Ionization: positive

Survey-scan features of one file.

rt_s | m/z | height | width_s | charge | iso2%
822 | 286.901 | 1.1e1 | 15 | - | -
822 | 113.013 | 1.1e1 | 9 | - | -
822 | 484.375 | 6.1e0 | 8 | - | -
822 | 616.474 | 6.1e0 | 7 | - | -
823 | 100.958 | 2.4e1 | 12 | - | -
823 | 556.427 | 1.3e1 | 8 | - | -
823 | 102.969 | 5.1e0 | 7 | - | -
824 | 244.882 | 1.8e1 | 13 | - | -
824 | 834.599 | 1.5e1 | 11 | - | -
824 | 179.066 | 9.3e0 | 16 | - | -
825 | 584.457 | 6.1e0 | 7 | - | -
826 | 834.616 | 2.2e1 | 15 | - | -
826 | 791.589 | 2.1e1 | 9 | - | -
826 | 119.955 | 1.2e1 | 5 | - | -
827 | 250.861 | 1.8e1 | 15 | - | -
827 | 161.967 | 9.1e0 | 13 | - | -
827 | 172.983 | 7.1e0 | 9 | - | -
828 | 512.412 | 1.5e1 | 6 | - | -
830 | 790.580 | 3.4e1 | 16 | - | -
830 | 156.990 | 1.5e1 | 7 | - | -
830 | 792.568 | 6.1e0 | 12 | - | -
831 | 703.534 | 3.5e1 | 15 | - | -
831 | 747.555 | 2.4e1 | 10 | - | -
831 | 137.961 | 1.9e1 | 9 | - | -
831 | 760.547 | 1.6e1 | 9 | - | -
831 | 128.032 | 1.4e1 | 17 | - | -
831 | 102.091 | 1.3e1 | 6 | - | -
831 | 483.394 | 1.1e1 | 8 | - | -
831 | 100.217 | 8.8e0 | 11 | - | -
831 | 247.873 | 5.3e0 | 8 | - | -
832 | 526.422 | 3.6e1 | 8 | - | -
832 | 149.932 | 2.5e1 | 43 | - | -
832 | 280.255 | 2.4e1 | 7 | - | -
832 | 340.352 | 1.1e1 | 10 | - | -
833 | 147.934 | 2.7e1 | 8 | - | -
833 | 468.381 | 1.7e1 | 9 | - | -
833 | 716.543 | 1.6e1 | 9 | - | -
833 | 295.884 | 9.5e0 | 10 | - | -
834 | 672.523 | 1.9e1 | 7 | - | -
834 | 730.545 | 1.7e1 | 8 | - | -
834 | 252.858 | 1.5e1 | 7 | - | -
834 | 244.879 | 1.3e1 | 7 | - | -
834 | 498.402 | 9.1e0 | 5 | - | -
834 | 135.928 | 9.1e0 | 18 | - | -
834 | 707.489 | 8.1e0 | 12 | - | -
834 | 407.339 | 7.1e0 | 7 | - | -
836 | 291.886 | 2.0e1 | 17 | - | -
836 | 149.021 | 1.3e1 | 10 | - | -
836 | 286.906 | 9.1e0 | 6 | - | -
836 | 101.099 | 8.1e0 | 6 | - | -
837 | 142.986 | 2.7e1 | 12 | - | -
837 | 108.515 | 1.6e1 | 55 | - | -
837 | 119.957 | 1.3e1 | 11 | - | -
837 | 118.958 | 7.6e0 | 9 | - | -
837 | 109.966 | 5.1e0 | 16 | - | -
838 | 184.926 | 1.0e1 | 12 | - | -
839 | 183.960 | 1.4e1 | 23 | - | -
840 | 597.440 | 1.6e1 | 8 | - | -
840 | 174.955 | 1.0e1 | 10 | - | -
840 | 440.362 | 1.0e1 | 9 | - | -
841 | 571.462 | 3.4e1 | 11 | - | -
841 | 141.956 | 3.4e1 | 16 | - | -
841 | 790.573 | 2.4e1 | 4 | - | -
841 | 137.965 | 1.7e1 | 13 | - | -
841 | 660.507 | 1.6e1 | 21 | - | -
841 | 553.418 | 1.4e1 | 10 | - | -
841 | 100.461 | 8.0e0 | 9 | - | -
842 | 112.516 | 1.5e1 | 7 | - | -
842 | 760.577 | 1.2e1 | 15 | - | -
842 | 335.274 | 7.1e0 | 7 | - | -
843 | 111.519 | 2.6e1 | 17 | - | -
843 | 834.613 | 1.7e1 | 8 | - | -
843 | 187.926 | 1.5e1 | 8 | - | -
844 | 584.462 | 1.8e1 | 16 | - | -
844 | 246.874 | 1.4e1 | 9 | - | -
844 | 158.958 | 1.4e1 | 6 | - | -
845 | 790.580 | 2.5e1 | 9 | - | -
845 | 284.904 | 1.5e1 | 26 | - | -
845 | 128.028 | 1.1e1 | 8 | - | -
846 | 804.598 | 1.1e1 | 6 | - | -
846 | 443.323 | 7.1e0 | 15 | - | -
847 | 494.165 | 3.1e1 | 6 | - | -
847 | 147.930 | 2.4e1 | 13 | - | -
847 | 297.078 | 2.3e1 | 22 | - | -
847 | 156.989 | 1.2e1 | 9 | - | -
847 | 927.233 | 1.1e1 | 30 | - | -
848 | 100.958 | 2.3e1 | 19 | - | -
848 | 554.445 | 1.5e1 | 12 | - | -
848 | 352.320 | 1.3e1 | 7 | - | -
849 | 703.538 | 2.9e1 | 15 | - | -
849 | 377.320 | 1.4e1 | 7 | - | -
849 | 313.901 | 1.4e1 | 13 | - | -
849 | 293.884 | 1.3e1 | 10 | - | -
850 | 421.349 | 1.9e1 | 13 | - | -
850 | 685.506 | 1.4e1 | 6 | - | -
850 | 338.334 | 1.2e1 | 7 | - | -
850 | 512.412 | 9.1e0 | 11 | - | -
851 | 496.414 | 2.0e1 | 17 | - | -
851 | 102.092 | 1.1e1 | 11 | - | -
851 | 130.963 | 4.1e0 | 9 | - | -
852 | 241.876 | 2.4e1 | 6 | - | -
852 | 641.483 | 1.6e1 | 8 | - | -
852 | 252.857 | 1.2e1 | 19 | - | -
852 | 158.962 | 1.1e1 | 16 | - | -
853 | 672.510 | 1.7e1 | 8 | - | -
853 | 154.965 | 8.1e0 | 12 | - | -
854 | 244.887 | 1.6e1 | 11 | - | -
854 | 673.510 | 1.4e1 | 6 | - | -
854 | 172.989 | 1.2e1 | 10 | - | -
855 | 250.863 | 2.3e1 | 19 | - | -
856 | 141.958 | 3.2e1 | 9 | - | -
856 | 102.504 | 1.6e1 | 7 | - | -
857 | 142.991 | 2.4e1 | 22 | - | -
857 | 496.424 | 1.6e1 | 7 | - | -
858 | 186.976 | 2.3e1 | 14 | - | -
858 | 584.458 | 1.5e1 | 8 | - | -
858 | 236.165 | 7.1e0 | 8 | - | -
859 | 598.481 | 1.4e1 | 5 | - | -
859 | 135.968 | 1.3e1 | 9 | - | -
859 | 642.493 | 1.2e1 | 11 | - | -
860 | 113.015 | 1.8e1 | 10 | - | -
860 | 553.430 | 1.3e1 | 12 | - | -
860 | 716.178 | 6.1e0 | 12 | - | -
861 | 510.420 | 1.7e1 | 14 | - | -
861 | 465.374 | 1.3e1 | 10 | - | -
861 | 102.128 | 6.4e0 | 15 | - | -
862 | 540.436 | 1.6e1 | 22 | - | -
862 | 144.979 | 1.1e1 | 9 | - | -
863 | 147.933 | 2.5e1 | 5 | - | -
863 | 223.990 | 2.2e1 | 6 | - | -
863 | 284.902 | 1.9e1 | 10 | - | -
863 | 109.512 | 8.1e0 | 21 | - | -
864 | 527.433 | 2.7e1 | 8 | - | -
864 | 438.369 | 2.5e1 | 15 | - | -
864 | 468.381 | 6.1e0 | 8 | - | -
865 | 149.933 | 2.6e1 | 14 | - | -
865 | 746.561 | 2.4e1 | 7 | - | -
865 | 244.881 | 1.6e1 | 17 | - | -
865 | 394.342 | 1.6e1 | 11 | - | -
865 | 465.360 | 1.4e1 | 5 | - | -
866 | 187.926 | 1.5e1 | 6 | - | -
866 | 483.405 | 1.3e1 | 4 | - | -
866 | 103.962 | 1.0e1 | 6 | - | -
867 | 241.886 | 2.7e1 | 8 | - | -
867 | 466.404 | 1.7e1 | 12 | - | -
867 | 108.904 | 1.0e1 | 26 | - | -
868 | 377.322 | 1.7e1 | 8 | - | -
868 | 135.969 | 1.2e1 | 23 | - | -
868 | 112.966 | 7.2e0 | 6 | - | -
869 | 659.508 | 2.3e1 | 14 | - | -
869 | 672.513 | 1.1e1 | 15 | - | -
869 | 453.393 | 1.1e1 | 7 | - | -
869 | 101.098 | 7.1e0 | 12 | - | -
870 | 364.332 | 1.2e1 | 9 | - | -
870 | 396.326 | 9.1e0 | 8 | - | -
870 | 380.327 | 7.7e0 | 11 | - | -
870 | 183.924 | 7.1e0 | 12 | - | -
871 | 672.525 | 1.7e1 | 11 | - | -
872 | 615.489 | 1.7e1 | 11 | - | -
872 | 153.125 | 1.6e1 | 22 | - | -
873 | 128.028 | 1.4e1 | 5 | - | -
873 | 284.910 | 1.2e1 | 13 | - | -
873 | 326.165 | 9.1e0 | 7 | - | -
874 | 297.087 | 1.4e1 | 6 | - | -
875 | 102.123 | 8.3e0 | 7 | - | -
876 | 147.931 | 2.9e1 | 16 | - | -
876 | 186.982 | 2.1e1 | 9 | - | -
876 | 170.097 | 1.1e1 | 5 | - | -
876 | 572.435 | 9.5e0 | 8 | - | -
877 | 686.548 | 1.1e1 | 15 | - | -
877 | 484.375 | 1.0e1 | 8 | - | -
877 | 119.958 | 9.8e0 | 18 | - | -
877 | 928.251 | 8.1e0 | 7 | - | -
878 | 297.083 | 1.9e1 | 16 | - | -
878 | 108.511 | 1.1e1 | 8 | - | -
878 | 141.985 | 1.1e1 | 11 | - | -
880 | 282.279 | 1.2e1 | 7 | - | -
880 | 443.327 | 1.1e1 | 8 | - | -
881 | 313.900 | 1.5e1 | 9 | - | -
881 | 458.413 | 1.5e1 | 7 | - | -
881 | 483.400 | 1.2e1 | 7 | - | -
882 | 496.410 | 1.5e1 | 9 | - | -
882 | 183.961 | 1.4e1 | 6 | - | -
883 | 100.407 | 6.1e0 | 8 | - | -
884 | 408.355 | 1.6e1 | 15 | - | -
884 | 103.959 | 1.1e1 | 8 | - | -
884 | 102.126 | 9.9e0 | 7 | - | -
885 | 715.188 | 1.3e1 | 9 | - | -
885 | 128.032 | 1.0e1 | 7 | - | -
885 | 144.965 | 9.1e0 | 9 | - | -
886 | 241.883 | 2.0e1 | 19 | - | -
887 | 284.275 | 5.1e0 | 7 | - | -
887 | 600.462 | 5.1e0 | 7 | - | -
888 | 428.374 | 1.6e1 | 16 | - | -
888 | 440.346 | 1.3e1 | 9 | - | -
888 | 659.519 | 1.2e1 | 8 | - | -
889 | 701.591 | 7.1e0 | 8 | - | -
889 | 339.341 | 6.1e0 | 7 | - | -
890 | 153.122 | 1.8e1 | 9 | - | -
890 | 179.065 | 1.3e1 | 6 | - | -
890 | 335.275 | 1.3e1 | 6 | - | -
890 | 172.981 | 1.0e1 | 6 | - | -
890 | 154.966 | 6.9e0 | 17 | - | -
891 | 171.146 | 1.1e1 | 21 | - | -
891 | 108.908 | 7.1e0 | 6 | - | -
892 | 391.277 | 2.1e1 | 26 | - | -
892 | 628.492 | 1.0e1 | 8 | - | -
892 | 510.433 | 1.0e1 | 16 | - | -
893 | 702.529 | 2.5e1 | 23 | - | -
893 | 223.989 | 2.0e1 | 6 | - | -
893 | 102.087 | 1.8e1 | 10 | - | -
893 | 540.441 | 1.6e1 | 6 | - | -
893 | 572.437 | 1.1e1 | 19 | - | -
894 | 615.488 | 1.4e1 | 15 | - | -
894 | 352.174 | 9.1e0 | 5 | - | -
895 | 241.886 | 2.8e1 | 8 | - | -
895 | 484.383 | 1.8e1 | 26 | - | -
895 | 715.198 | 1.1e1 | 10 | - | -
896 | 715.183 | 1.4e1 | 7 | - | -
896 | 498.395 | 8.6e0 | 7 | - | -
897 | 111.518 | 2.9e1 | 9 | - | -
897 | 482.832 | 9.1e0 | 15 | - | -
897 | 100.316 | 5.5e0 | 10 | - | -
899 | 133.975 | 3.5e1 | 5 | - | -
899 | 570.452 | 3.4e1 | 12 | - | -
899 | 496.412 | 1.7e1 | 11 | - | -
899 | 536.172 | 1.0e1 | 10 | - | -
900 | 133.932 | 1.1e1 | 16 | - | -
900 | 124.961 | 8.1e0 | 8 | - | -
901 | 338.336 | 2.8e1 | 6 | - | -
901 | 702.541 | 2.3e1 | 16 | - | -
901 | 250.864 | 1.1e1 | 12 | - | -
902 | 526.419 | 2.8e1 | 8 | - | -
902 | 102.969 | 1.0e1 | 6 | - | -
903 | 927.224 | 2.1e1 | 8 | - | -
903 | 482.407 | 2.0e1 | 6 | - | -
903 | 102.505 | 1.5e1 | 16 | - | -
903 | 528.399 | 1.5e1 | 7 | - | -
903 | 443.328 | 1.1e1 | 9 | - | -
904 | 536.153 | 1.6e1 | 13 | - | -
904 | 228.192 | 1.1e1 | 9 | - | -
904 | 108.906 | 1.1e1 | 11 | - | -
904 | 304.897 | 8.1e0 | 11 | - | -
905 | 760.585 | 1.1e1 | 9 | - | -
905 | 114.017 | 6.1e0 | 9 | - | -
906 | 111.517 | 3.3e1 | 8 | - | -
906 | 112.514 | 1.9e1 | 7 | - | -
906 | 428.364 | 1.2e1 | 12 | - | -
906 | 313.905 | 1.1e1 | 21 | - | -
906 | 366.317 | 1.1e1 | 17 | - | -
906 | 483.814 | 1.0e1 | 10 | - | -
907 | 658.502 | 3.6e1 | 51 | - | -
908 | 135.967 | 2.1e1 | 15 | - | -
908 | 573.675 | 6.1e0 | 9 | - | -
909 | 614.473 | 2.9e1 | 11 | 1 | -
909 | 452.393 | 1.2e1 | 6 | - | -
909 | 185.924 | 7.1e0 | 11 | - | -
909 | 128.032 | 6.1e0 | 14 | - | -
910 | 570.446 | 3.0e1 | 6 | - | -
910 | 111.519 | 3.0e1 | 15 | - | -
910 | 241.882 | 2.5e1 | 16 | - | -
910 | 156.988 | 2.1e1 | 7 | - | -
910 | 113.014 | 2.1e1 | 14 | - | -
910 | 149.022 | 1.9e1 | 30 | - | -
910 | 484.391 | 1.7e1 | 5 | - | -
910 | 440.344 | 1.4e1 | 7 | - | -
910 | 109.514 | 8.1e0 | 10 | - | -
911 | 170.096 | 1.8e1 | 27 | - | -
911 | 100.084 | 1.5e1 | 9 | - | -
911 | 112.963 | 1.3e1 | 19 | - | -
912 | 715.184 | 2.4e1 | 12 | - | -
912 | 313.900 | 1.7e1 | 8 | - | -
912 | 153.126 | 1.6e1 | 23 | - | -
912 | 716.537 | 1.4e1 | 7 | - | -
912 | 286.907 | 1.2e1 | 6 | - | -
912 | 236.162 | 1.1e1 | 16 | - | -
912 | 352.305 | 1.1e1 | 8 | - | -
912 | 422.384 | 8.1e0 | 8 | - | -
912 | 807.213 | 7.0e0 | 6 | - | -
913 | 570.454 | 3.5e1 | 30 | 1 | -
913 | 137.966 | 1.9e1 | 18 | - | -
913 | 102.004 | 1.2e1 | 8 | - | -
913 | 509.382 | 9.1e0 | 15 | - | -
913 | 100.154 | 8.8e0 | 6 | - | -
914 | 284.910 | 2.3e1 | 28 | - | -
914 | 108.514 | 2.1e1 | 36 | - | -
915 | 284.905 | 2.4e1 | 12 | - | -
915 | 108.904 | 2.0e1 | 16 | - | -
915 | 187.922 | 1.2e1 | 11 | - | -
915 | 642.515 | 1.1e1 | 13 | - | -
915 | 498.412 | 1.0e1 | 9 | - | -
916 | 282.220 | 1.9e1 | 5 | - | -
916 | 339.336 | 1.1e1 | 7 | - | -
916 | 124.959 | 8.1e0 | 6 | - | -
917 | 427.373 | 3.2e1 | 29 | - | -
917 | 135.969 | 2.6e1 | 18 | - | -
917 | 112.517 | 1.9e1 | 8 | - | -
917 | 114.963 | 1.5e1 | 9 | - | -
917 | 341.900 | 1.0e1 | 8 | - | -
917 | 146.985 | 1.0e1 | 6 | - | -
917 | 791.218 | 9.0e0 | 7 | - | -
917 | 180.970 | 7.1e0 | 9 | - | -
918 | 391.282 | 3.0e1 | 37 | - | -
918 | 928.238 | 2.0e1 | 22 | - | -
918 | 628.496 | 1.8e1 | 7 | - | -
918 | 286.898 | 1.3e1 | 8 | - | -
918 | 105.956 | 1.2e1 | 27 | - | -
919 | 102.090 | 2.7e1 | 7 | - | -
919 | 102.505 | 2.4e1 | 20 | - | -
919 | 484.373 | 1.9e1 | 9 | - | -
919 | 183.960 | 1.7e1 | 7 | - | -
920 | 621.257 | 3.2e1 | 6 | - | -
920 | 526.414 | 3.1e1 | 9 | - | -
920 | 572.450 | 1.2e1 | 7 | - | -
920 | 146.981 | 1.2e1 | 11 | - | -
921 | 100.957 | 2.3e1 | 5 | - | -
921 | 520.127 | 1.7e1 | 7 | - | -
921 | 100.561 | 6.5e0 | 12 | - | -
922 | 537.150 | 3.1e1 | 5 | - | -
922 | 538.151 | 2.5e1 | 5 | - | -
922 | 483.819 | 8.1e0 | 12 | - | -
923 | 482.813 | 1.5e1 | 11 | - | -
923 | 112.968 | 1.5e1 | 4 | - | -
923 | 509.399 | 1.0e1 | 8 | - | -
923 | 684.186 | 9.7e0 | 6 | - | -
923 | 109.513 | 9.1e0 | 9 | - | -
923 | 687.179 | 8.0e0 | 8 | - | -
924 | 396.324 | 1.4e1 | 7 | - | -
924 | 510.405 | 9.1e0 | 4 | - | -
925 | 172.984 | 2.1e1 | 36 | - | -
925 | 137.960 | 1.7e1 | 7 | - | -
925 | 122.079 | 9.1e0 | 12 | - | -
925 | 1004.273 | 7.1e0 | 9 | - | -
926 | 102.087 | 2.6e1 | 13 | - | -
926 | 244.882 | 2.4e1 | 17 | - | -
926 | 183.965 | 1.8e1 | 9 | - | -
926 | 528.399 | 1.3e1 | 8 | - | -
926 | 106.517 | 5.1e0 | 14 | - | -
927 | 186.980 | 2.0e1 | 14 | - | -
927 | 149.020 | 1.9e1 | 11 | - | -
927 | 807.200 | 1.1e1 | 17 | - | -
928 | 702.529 | 2.1e1 | 16 | - | -
928 | 615.478 | 1.9e1 | 11 | - | -
928 | 142.989 | 1.6e1 | 15 | - | -
928 | 496.413 | 1.3e1 | 12 | - | -
928 | 791.227 | 1.3e1 | 8 | - | -
928 | 610.169 | 1.1e1 | 11 | - | -
928 | 185.982 | 7.6e0 | 9 | - | -
930 | 100.956 | 2.3e1 | 10 | - | -
930 | 228.187 | 2.1e1 | 10 | - | -
930 | 928.225 | 2.0e1 | 9 | - | -
930 | 716.189 | 1.7e1 | 5 | - | -
930 | 659.506 | 1.6e1 | 7 | - | -
930 | 141.986 | 1.3e1 | 11 | - | -
930 | 114.958 | 1.0e1 | 7 | - | -
930 | 421.336 | 7.1e0 | 13 | - | -
931 | 144.982 | 2.5e1 | 39 | - | -
931 | 171.147 | 2.0e1 | 47 | - | -
931 | 238.247 | 1.9e1 | 6 | - | -
931 | 176.955 | 5.1e0 | 13 | - | -
932 | 159.144 | 1.8e1 | 6 | - | -
933 | 427.365 | 3.2e1 | 11 | - | -
933 | 927.228 | 2.8e1 | 17 | - | -
933 | 228.190 | 1.9e1 | 9 | - | -
933 | 542.415 | 8.1e0 | 7 | - | -
934 | 135.970 | 1.5e1 | 6 | - | -
934 | 336.313 | 1.2e1 | 7 | - | -
935 | 199.176 | 1.1e1 | 6 | - | -
935 | 328.277 | 9.1e0 | 12 | - | -
935 | 102.005 | 9.1e0 | 14 | - | -
935 | 109.512 | 8.7e0 | 7 | - | -
935 | 185.917 | 5.1e0 | 9 | - | -
936 | 141.961 | 3.3e1 | 12 | - | -
936 | 512.403 | 1.6e1 | 8 | - | -
936 | 156.990 | 1.5e1 | 7 | - | -
936 | 124.088 | 8.1e0 | 8 | - | -
936 | 356.811 | 6.1e0 | 12 | - | -
936 | 142.096 | 5.9e0 | 15 | - | -
937 | 715.192 | 2.6e1 | 28 | - | -
937 | 283.271 | 1.7e1 | 9 | - | -
937 | 438.371 | 1.7e1 | 27 | - | -
937 | 401.274 | 1.1e1 | 7 | - | -
937 | 183.962 | 1.0e1 | 7 | - | -
937 | 100.110 | 8.7e0 | 6 | - | -
938 | 614.478 | 3.6e1 | 27 | - | -
938 | 170.096 | 3.4e1 | 26 | - | -
938 | 236.165 | 1.8e1 | 12 | - | -
939 | 391.276 | 3.3e1 | 9 | - | -
939 | 396.332 | 2.0e1 | 7 | - | -
939 | 272.276 | 1.9e1 | 7 | - | -
939 | 103.956 | 1.8e1 | 33 | - | -
939 | 302.895 | 1.2e1 | 4 | - | -
939 | 443.325 | 1.1e1 | 16 | - | -
939 | 357.254 | 6.1e0 | 10 | - | -
940 | 282.278 | 3.2e1 | 6 | - | -
940 | 527.417 | 2.0e1 | 5 | - | -
940 | 284.904 | 1.8e1 | 9 | - | -
940 | 142.959 | 5.7e0 | 5 | - | -
941 | 108.906 | 2.1e1 | 16 | - | -
941 | 297.071 | 1.2e1 | 9 | - | -
